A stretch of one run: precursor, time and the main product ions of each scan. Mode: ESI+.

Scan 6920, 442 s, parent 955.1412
productMz 348.062 | rel 100
productMz 348.094 | rel 50
productMz 528.937 | rel 25
productMz 551.079 | rel 25
productMz 630.843 | rel 25
productMz 630.889 | rel 75
productMz 752.047 | rel 25
productMz 752.108 | rel 25

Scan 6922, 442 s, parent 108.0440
productMz 53.041 | rel 100

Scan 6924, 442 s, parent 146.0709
productMz 72.078 | rel 100
productMz 100.015 | rel 100

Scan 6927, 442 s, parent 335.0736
productMz 80.971 | rel 5
productMz 81.036 | rel 13
productMz 98.986 | rel 100
productMz 109.028 | rel 16
productMz 127.043 | rel 5
productMz 145.050 | rel 4
productMz 173.013 | rel 10
productMz 261.043 | rel 3

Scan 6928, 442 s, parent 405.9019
productMz 41.036 | rel 6
productMz 97.027 | rel 100
productMz 98.031 | rel 83
productMz 98.986 | rel 18
productMz 113.030 | rel 6
productMz 126.046 | rel 6
productMz 126.057 | rel 6
productMz 130.046 | rel 6
productMz 130.085 | rel 6
productMz 136.058 | rel 24
productMz 136.068 | rel 6
productMz 173.022 | rel 6
productMz 177.996 | rel 6
productMz 194.099 | rel 6
productMz 210.058 | rel 6
productMz 228.091 | rel 6
productMz 259.150 | rel 6
productMz 303.130 | rel 6
productMz 357.150 | rel 6

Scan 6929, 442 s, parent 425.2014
productMz 70.067 | rel 33
productMz 72.050 | rel 7
productMz 97.022 | rel 7
productMz 116.068 | rel 7
productMz 126.051 | rel 7
productMz 185.094 | rel 13
productMz 185.102 | rel 7
productMz 204.089 | rel 7
productMz 213.083 | rel 13
productMz 213.091 | rel 7
productMz 213.120 | rel 100
productMz 310.125 | rel 7
productMz 328.145 | rel 13

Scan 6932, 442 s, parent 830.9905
productMz 204.079 | rel 4
productMz 425.669 | rel 3
productMz 426.986 | rel 100
productMz 506.949 | rel 3

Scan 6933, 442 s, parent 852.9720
productMz 204.077 | rel 3
productMz 204.091 | rel 3
productMz 336.947 | rel 3
productMz 426.989 | rel 6
productMz 427.004 | rel 3
productMz 448.967 | rel 100
productMz 528.918 | rel 33
productMz 528.940 | rel 29
productMz 528.982 | rel 3
productMz 754.967 | rel 3
productMz 830.737 | rel 3
productMz 850.296 | rel 3
productMz 852.982 | rel 63

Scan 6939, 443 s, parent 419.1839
productMz 102.060 | rel 33
productMz 156.066 | rel 33
productMz 231.100 | rel 67
productMz 241.063 | rel 33
productMz 268.085 | rel 33
productMz 391.136 | rel 33
productMz 419.179 | rel 100

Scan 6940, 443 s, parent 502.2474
productMz 70.062 | rel 27
productMz 71.069 | rel 13
productMz 97.030 | rel 13
productMz 112.034 | rel 13
productMz 129.103 | rel 100
productMz 235.125 | rel 13
productMz 240.133 | rel 27
productMz 244.174 | rel 13
productMz 258.145 | rel 13

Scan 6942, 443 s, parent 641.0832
productMz 60.043 | rel 20
productMz 86.090 | rel 20
productMz 97.023 | rel 80
productMz 123.046 | rel 20
productMz 123.055 | rel 40
productMz 129.098 | rel 20
productMz 144.063 | rel 40
productMz 144.071 | rel 20
productMz 186.080 | rel 100
productMz 204.087 | rel 100
productMz 289.012 | rel 20
productMz 405.998 | rel 20
productMz 426.969 | rel 20
productMz 426.986 | rel 20
productMz 448.961 | rel 20
productMz 448.976 | rel 20
productMz 501.015 | rel 20

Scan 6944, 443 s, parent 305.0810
productMz 84.043 | rel 100
productMz 84.082 | rel 50
productMz 86.004 | rel 50
productMz 128.064 | rel 50
productMz 132.012 | rel 50
productMz 142.947 | rel 50
productMz 156.064 | rel 50
productMz 159.070 | rel 50

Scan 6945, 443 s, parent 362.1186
productMz 70.064 | rel 33
productMz 84.082 | rel 33
productMz 86.099 | rel 67
productMz 110.032 | rel 33
productMz 128.064 | rel 33
productMz 136.061 | rel 33
productMz 138.063 | rel 33
productMz 150.065 | rel 33
productMz 150.078 | rel 100
productMz 212.051 | rel 33
productMz 212.065 | rel 100
productMz 215.084 | rel 33
productMz 231.095 | rel 33
productMz 270.113 | rel 33

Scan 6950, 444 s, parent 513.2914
productMz 98.033 | rel 100
productMz 183.145 | rel 100
productMz 360.066 | rel 100

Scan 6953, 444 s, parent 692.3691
productMz 70.064 | rel 14
productMz 184.073 | rel 14
productMz 426.995 | rel 29
productMz 527.235 | rel 14
productMz 599.777 | rel 14
productMz 692.370 | rel 100

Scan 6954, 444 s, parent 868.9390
productMz 186.067 | rel 33
productMz 204.087 | rel 100
productMz 262.086 | rel 33
productMz 262.111 | rel 33
productMz 464.923 | rel 33
productMz 464.956 | rel 100
productMz 544.908 | rel 33
productMz 608.065 | rel 67
productMz 608.089 | rel 67
productMz 649.036 | rel 33

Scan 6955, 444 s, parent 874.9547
productMz 101.066 | rel 14
productMz 204.077 | rel 14
productMz 427.001 | rel 14
productMz 448.994 | rel 29
productMz 550.911 | rel 57
productMz 550.987 | rel 14
productMz 631.079 | rel 14
productMz 852.945 | rel 14
productMz 874.943 | rel 100
productMz 874.968 | rel 43

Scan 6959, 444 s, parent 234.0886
productMz 41.036 | rel 4
productMz 45.034 | rel 4
productMz 56.046 | rel 8
productMz 58.990 | rel 4
productMz 71.074 | rel 8
productMz 78.033 | rel 4
productMz 80.044 | rel 4
productMz 80.052 | rel 12
productMz 83.034 | rel 4
productMz 83.045 | rel 4
productMz 84.042 | rel 19
productMz 84.073 | rel 4
productMz 84.084 | rel 8
productMz 86.099 | rel 8
productMz 98.984 | rel 12
productMz 106.023 | rel 4
productMz 111.040 | rel 8
productMz 112.034 | rel 4
productMz 112.043 | rel 4
productMz 123.058 | rel 100
productMz 124.996 | rel 8
productMz 188.084 | rel 8

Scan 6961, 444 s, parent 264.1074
productMz 56.048 | rel 33
productMz 57.034 | rel 33
productMz 70.066 | rel 33
productMz 84.039 | rel 33
productMz 85.028 | rel 33
productMz 86.094 | rel 67
productMz 96.043 | rel 33
productMz 97.027 | rel 33
productMz 98.053 | rel 33
productMz 98.064 | rel 67
productMz 98.983 | rel 33
productMz 98.993 | rel 100
productMz 106.062 | rel 33
productMz 110.056 | rel 33
productMz 126.063 | rel 33
productMz 134.061 | rel 67
productMz 138.043 | rel 33
productMz 140.060 | rel 33
productMz 140.072 | rel 33
productMz 144.066 | rel 67
productMz 184.072 | rel 100
productMz 186.957 | rel 33

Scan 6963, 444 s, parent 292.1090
productMz 56.053 | rel 33
productMz 60.044 | rel 100
productMz 72.082 | rel 33
productMz 74.059 | rel 33
productMz 84.041 | rel 67
productMz 84.050 | rel 33
productMz 88.039 | rel 33
productMz 96.043 | rel 33
productMz 97.026 | rel 100
productMz 97.031 | rel 33
productMz 100.033 | rel 33
productMz 102.047 | rel 33
productMz 106.050 | rel 67
productMz 116.027 | rel 33
productMz 126.052 | rel 67
productMz 130.049 | rel 67
productMz 163.077 | rel 33

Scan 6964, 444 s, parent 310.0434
productMz 70.062 | rel 25
productMz 84.042 | rel 50
productMz 96.037 | rel 25
productMz 97.026 | rel 50
productMz 97.042 | rel 25
productMz 98.031 | rel 25
productMz 110.072 | rel 25
productMz 114.054 | rel 50
productMz 127.034 | rel 50
productMz 132.080 | rel 25
productMz 145.044 | rel 25
productMz 148.059 | rel 25
productMz 176.989 | rel 25
productMz 180.064 | rel 25
productMz 192.064 | rel 25
productMz 203.046 | rel 25
productMz 208.052 | rel 25
productMz 210.082 | rel 25
productMz 226.073 | rel 100
productMz 226.088 | rel 25
productMz 257.075 | rel 25
productMz 274.083 | rel 50

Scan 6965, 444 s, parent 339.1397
productMz 69.033 | rel 16
productMz 81.034 | rel 16
productMz 97.026 | rel 16
productMz 97.094 | rel 16
productMz 119.043 | rel 16
productMz 126.055 | rel 16
productMz 127.043 | rel 16
productMz 136.061 | rel 100
productMz 136.073 | rel 79
productMz 138.048 | rel 32
productMz 138.062 | rel 16
productMz 144.054 | rel 16
productMz 144.068 | rel 32
productMz 162.084 | rel 16
productMz 165.060 | rel 16
productMz 186.064 | rel 16

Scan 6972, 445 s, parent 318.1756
productMz 60.057 | rel 67
productMz 70.064 | rel 67
productMz 81.033 | rel 33
productMz 84.079 | rel 33
productMz 86.058 | rel 67
productMz 95.069 | rel 67
productMz 110.073 | rel 67
productMz 112.089 | rel 33
productMz 124.088 | rel 33
productMz 129.064 | rel 33
productMz 130.049 | rel 67
productMz 130.081 | rel 33
productMz 146.985 | rel 100
productMz 169.045 | rel 33
productMz 172.110 | rel 67
productMz 189.074 | rel 33
productMz 189.136 | rel 33
productMz 190.088 | rel 33
productMz 193.099 | rel 33
productMz 206.043 | rel 100
productMz 227.099 | rel 67
productMz 273.154 | rel 67

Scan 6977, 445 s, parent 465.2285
productMz 60.053 | rel 11
productMz 70.062 | rel 11
productMz 126.047 | rel 11
productMz 175.115 | rel 11
productMz 186.064 | rel 11
productMz 235.116 | rel 11
productMz 244.147 | rel 11
productMz 245.119 | rel 21
productMz 245.130 | rel 11
productMz 262.147 | rel 64
productMz 333.140 | rel 11
productMz 336.143 | rel 11
productMz 465.229 | rel 100

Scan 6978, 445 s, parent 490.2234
productMz 184.071 | rel 6
productMz 185.077 | rel 3
productMz 241.129 | rel 5
productMz 264.034 | rel 15
productMz 265.040 | rel 8
productMz 273.119 | rel 10
productMz 322.145 | rel 4
productMz 357.168 | rel 4
productMz 357.189 | rel 9
productMz 360.068 | rel 3
productMz 361.056 | rel 10
productMz 374.179 | rel 5
productMz 375.188 | rel 17
productMz 379.071 | rel 4
productMz 379.088 | rel 3
productMz 428.180 | rel 3
productMz 428.206 | rel 3
productMz 446.205 | rel 4
productMz 455.178 | rel 3
productMz 455.214 | rel 3
productMz 472.226 | rel 3
productMz 490.221 | rel 100

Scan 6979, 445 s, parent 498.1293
productMz 171.081 | rel 67
productMz 177.028 | rel 33
productMz 203.048 | rel 100
productMz 205.057 | rel 33
productMz 211.012 | rel 33
productMz 235.012 | rel 67
productMz 235.019 | rel 33
productMz 288.110 | rel 33
productMz 320.080 | rel 33
productMz 320.092 | rel 67
productMz 322.112 | rel 33
productMz 375.180 | rel 33
productMz 381.066 | rel 33
productMz 381.099 | rel 33
productMz 386.008 | rel 33
productMz 490.221 | rel 67

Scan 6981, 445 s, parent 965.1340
productMz 618.046 | rel 7
productMz 618.102 | rel 5
productMz 636.076 | rel 100
productMz 636.140 | rel 7
productMz 830.011 | rel 5
productMz 830.048 | rel 12
productMz 830.088 | rel 12
productMz 947.164 | rel 5
productMz 965.127 | rel 66

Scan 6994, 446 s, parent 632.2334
productMz 370.046 | rel 7
productMz 370.064 | rel 7
productMz 428.986 | rel 14
productMz 429.015 | rel 14
productMz 473.097 | rel 7
productMz 486.179 | rel 7
productMz 488.025 | rel 7
productMz 566.763 | rel 7
productMz 591.180 | rel 7
productMz 591.218 | rel 7
productMz 615.234 | rel 7
productMz 632.241 | rel 100

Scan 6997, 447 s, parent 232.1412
productMz 69.031 | rel 17
productMz 70.062 | rel 35
productMz 72.079 | rel 9
productMz 74.022 | rel 9
productMz 74.058 | rel 9
productMz 84.042 | rel 9
productMz 91.051 | rel 9
productMz 100.047 | rel 9
productMz 105.067 | rel 9
productMz 112.082 | rel 9
productMz 116.059 | rel 9
productMz 132.081 | rel 9
productMz 133.055 | rel 9
productMz 133.090 | rel 26
productMz 142.915 | rel 9
productMz 146.053 | rel 17
productMz 146.058 | rel 9
productMz 158.086 | rel 9
productMz 160.076 | rel 44
productMz 161.084 | rel 100
productMz 175.115 | rel 9
productMz 190.104 | rel 9

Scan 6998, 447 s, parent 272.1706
productMz 60.052 | rel 50
productMz 70.066 | rel 50
productMz 83.063 | rel 50
productMz 110.072 | rel 100
productMz 111.063 | rel 100
productMz 151.040 | rel 50
productMz 153.061 | rel 50
productMz 157.071 | rel 50
productMz 165.984 | rel 50
productMz 166.078 | rel 50
productMz 167.996 | rel 100
productMz 175.115 | rel 50

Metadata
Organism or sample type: Homo sapiens
Instrument: ABI Sciex 6600 TripleTOF
Material: Cultured cells
Genotype: circLARP2 knockout
Strain: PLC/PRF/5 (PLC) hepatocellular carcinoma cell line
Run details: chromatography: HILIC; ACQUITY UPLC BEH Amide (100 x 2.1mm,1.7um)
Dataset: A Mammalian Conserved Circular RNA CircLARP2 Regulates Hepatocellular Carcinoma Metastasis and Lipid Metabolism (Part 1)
